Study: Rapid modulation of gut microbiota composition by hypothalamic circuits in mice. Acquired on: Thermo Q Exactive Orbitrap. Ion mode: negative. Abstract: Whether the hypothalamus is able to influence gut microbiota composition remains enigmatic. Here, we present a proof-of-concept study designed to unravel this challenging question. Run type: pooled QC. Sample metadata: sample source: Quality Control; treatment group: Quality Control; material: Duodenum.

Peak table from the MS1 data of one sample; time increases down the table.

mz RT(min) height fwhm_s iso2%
101.0255 30.40 2.7e4 23 -
172.9585 30.40 2.5e4 62 -
190.0191 30.40 2.4e4 23 -
154.9198 30.40 2.3e4 65 -
82.9723 30.46 4.5e5 13 -
182.9977 30.46 3.3e5 126 -
182.9245 30.46 7.6e4 65 -
119.9500 30.46 4.2e4 26 -
207.8377 30.46 3.4e4 74 -
189.8630 30.46 3.2e4 49 -
101.9820 30.46 2.5e4 139 -
94.0121 30.46 2.5e4 29 -
147.9714 30.46 2.4e4 45 -
164.8920 30.46 1.5e4 20 -
132.9931 30.51 7.7e5 29 -
229.0064 30.51 2.4e5 286 -
90.9811 30.51 1.7e5 42 -
183.0052 30.51 1.2e5 68 -
146.9732 30.51 5.0e4 29 -
150.0019 30.51 4.3e4 62 -
200.9320 30.51 3.6e4 49 -
211.0365 30.51 2.8e4 16 -
362.9734 30.51 2.7e4 13 -
255.0096 30.51 2.6e4 155 -
247.9889 30.51 2.3e4 26 -
94.9258 30.57 4.8e5 167 -
182.9218 30.57 7.2e4 13 -
112.9824 30.57 5.4e4 29 -
167.0471 30.57 2.4e4 36 -
156.0676 30.57 2.4e4 23 -
84.0288 30.57 2.2e4 39 -
195.9769 30.57 1.9e4 42 -
194.9240 30.57 1.9e4 36 -
66.0097 30.62 4.3e5 68 -
112.9557 30.62 1.6e4 23 -
91.0017 30.67 5.8e5 32 -
69.0094 30.67 8.6e4 142 -
182.9659 30.67 2.5e4 29 -
166.0552 30.67 2.0e4 29 -
174.9786 30.67 1.8e4 36 -
135.9722 30.73 3.7e5 148 -
228.9851 30.73 2.3e5 100 -
137.0003 30.73 4.9e4 45 -
202.9297 30.73 3.1e4 49 -
145.0162 30.73 2.8e4 49 -
213.0002 30.73 2.2e4 23 -
174.0419 30.78 3.3e4 113 -
120.9291 30.78 2.4e4 55 -
219.0146 30.78 2.2e4 19 -
167.9045 30.78 1.8e4 32 -
84.9912 30.84 1.0e5 180 -
193.0876 30.84 3.2e4 71 -
154.9294 30.84 3.2e4 39 -
103.0410 30.84 2.6e4 39 -
204.9740 30.89 4.1e4 129 -
186.0426 30.89 2.9e4 32 -
199.0380 30.89 2.9e4 16 -
187.1092 30.89 2.6e4 52 -
177.0424 30.89 2.2e4 36 -
121.9454 30.94 9.1e5 74 -
91.0275 30.94 1.5e5 45 -
138.0320 30.94 1.1e5 174 -
126.0209 30.94 1.0e5 135 -
183.0557 30.94 6.4e4 62 -
140.0114 30.94 6.2e4 122 -
251.8384 30.94 4.2e4 87 -
112.8973 30.94 3.3e4 126 -
94.0122 30.94 2.8e4 19 -
81.9786 30.94 2.6e4 52 -
146.0293 30.94 2.2e4 68 -
157.8731 30.94 2.0e4 55 -
133.9929 30.94 1.9e4 26 -
94.0166 31.00 2.6e4 81 -
117.9300 31.00 2.4e4 29 -
298.1567 31.00 2.3e4 29 -
179.0219 31.00 2.1e4 42 -
144.9712 31.00 1.8e4 29 -
66.0097 31.05 4.0e5 19 -
98.0257 31.05 3.0e4 32 -
224.0414 31.05 2.6e4 29 -
83.0255 31.10 4.6e5 45 -
228.9015 31.10 4.1e4 77 -
263.8909 31.10 2.8e4 58 -
133.9966 31.10 2.3e4 71 -
162.9136 31.10 2.2e4 29 -
90.9808 31.16 1.6e5 58 -
362.9729 31.16 2.6e4 23 -
84.0207 31.16 2.4e4 58 -
137.0004 31.21 5.5e4 29 -
152.0113 31.21 2.6e4 61 -
104.0363 31.21 2.3e4 39 -
140.0112 31.27 5.9e4 23 -
182.9736 31.27 5.4e4 35 -
143.0361 31.27 2.5e4 19 -
148.0450 31.27 2.2e4 32 -
195.9768 31.27 1.6e4 29 -
212.9799 31.32 3.3e4 68 -
423.2748 31.32 2.8e4 55 -
146.0219 31.32 2.7e4 29 -
84.0288 31.32 2.5e4 16 -
175.0034 31.32 2.0e4 55 -
66.0097 31.37 4.4e5 19 -
200.9320 31.37 3.0e4 19 -
273.0757 31.37 1.7e4 23 -
146.9732 31.43 5.7e4 45 -
183.0113 31.43 3.6e4 35 -
132.8691 31.48 7.2e5 129 -
91.0014 31.48 5.9e5 55 -
180.9245 31.48 3.8e4 94 -
172.0988 31.48 2.4e4 32 -
145.0162 31.48 2.0e4 29 -
124.9852 31.53 6.0e5 171 -
182.9978 31.53 3.4e5 97 -
168.0313 31.53 3.4e4 74 -
159.0786 31.53 2.9e4 94 -
144.0314 31.53 2.2e4 94 -
177.0425 31.53 2.0e4 26 -
181.0376 31.59 3.1e4 190 -
193.0875 31.59 2.6e4 16 -
174.9650 31.59 2.5e4 32 -
94.0121 31.59 2.5e4 29 -
266.1507 31.59 2.2e4 32 -
74.9403 31.64 3.1e4 48 -
766.5418 31.64 2.6e4 52 -
145.9248 31.64 1.9e4 52 -
182.9828 31.70 4.4e5 77 -
91.0220 31.70 2.9e4 48 -
91.0276 31.75 1.8e5 42 -
90.9819 31.75 8.6e4 48 -
103.0410 31.75 2.9e4 48 -
197.8903 31.75 2.8e4 52 -
86.9973 31.75 2.7e4 52 -
121.9526 31.75 2.7e4 71 -
62.9925 31.75 2.4e4 71 -
183.0052 31.80 1.5e5 68 -
228.9792 31.80 8.4e4 36 -
140.9873 31.80 7.9e4 35 -
137.0003 31.80 6.1e4 19 -
182.9252 31.80 3.8e4 19 -
69.9991 31.80 1.8e4 39 -
83.0255 31.86 5.1e5 42 -
66.0097 31.86 4.2e5 45 -
156.0062 31.86 1.2e5 139 -
182.9743 31.86 6.7e4 26 -
208.9859 31.86 3.4e4 42 -
181.9005 31.86 3.3e4 100 -
256.8219 31.86 3.3e4 42 -
189.0779 31.86 3.2e4 77 -
167.0473 31.86 2.7e4 19 -
219.8462 31.86 2.7e4 32 -
123.9357 31.86 2.7e4 65 -
136.9110 31.86 2.6e4 58 -
191.1082 31.86 2.3e4 16 -
166.0553 31.86 2.2e4 45 -
106.0422 31.91 3.1e4 58 -
128.9955 31.91 2.7e4 91 -
127.0526 31.91 2.6e4 61 -
193.0364 31.91 2.5e4 42 -
110.9865 31.91 1.8e4 32 -
146.9609 31.96 5.3e4 65 -
193.0876 31.96 2.4e4 49 -
113.0192 31.96 2.1e4 42 -
113.0257 32.02 2.7e4 29 -
190.8595 32.07 3.5e4 48 -
175.0618 32.07 3.0e4 19 -
120.9292 32.07 2.7e4 58 -
229.0131 32.13 4.7e4 45 -
266.1507 32.13 3.1e4 29 -
184.9853 32.13 2.6e4 52 -
227.0932 32.13 2.3e4 58 -
253.8268 32.13 1.8e4 23 -
132.8691 32.18 8.5e5 39 -
137.0004 32.18 7.1e4 36 -
186.0426 32.18 2.5e4 45 -
362.9736 32.18 1.7e4 23 -
84.0288 32.18 1.6e4 39 -
205.8401 32.24 3.6e4 32 -
213.0002 32.24 2.7e4 23 -
187.0265 32.24 2.2e4 49 -
177.0315 32.24 2.1e4 32 -
156.0321 32.24 1.7e4 78 -
82.9723 32.29 4.5e5 23 -
182.9979 32.29 3.4e5 75 -
146.9733 32.29 6.4e4 45 -
87.0035 32.29 2.7e4 23 -
98.0256 32.29 2.1e4 19 -
112.9915 32.34 8.1e4 19 -
127.0049 32.34 3.2e4 39 -
186.8647 32.34 2.1e4 48 -
197.0439 32.34 2.1e4 26 -
183.0052 32.40 1.3e5 39 -
140.0114 32.40 6.7e4 68 -
92.0107 32.40 3.6e4 36 -
766.5427 32.40 2.8e4 32 -
289.0677 32.40 2.3e4 29 -
350.1256 32.40 2.0e4 19 -
98.9076 32.45 2.6e4 29 -
159.0786 32.45 2.3e4 42 -
128.0366 32.50 7.0e5 100 -
140.9873 32.50 8.3e4 42 -
280.8539 32.50 4.0e4 23 -
204.9326 32.50 2.6e4 32 -
128.8793 32.50 2.1e4 45 -
146.0120 32.50 2.0e4 19 -
169.0264 32.50 1.6e4 32 -
123.9356 32.56 2.6e4 23 -
173.0576 32.56 2.2e4 23 -
134.9771 32.61 2.8e4 20 -
144.0313 32.67 2.7e4 39 -
147.0211 32.67 2.0e4 45 -
183.0129 32.72 2.7e4 32 -
251.8385 32.78 2.3e4 26 -
138.0320 32.88 1.1e5 84 -
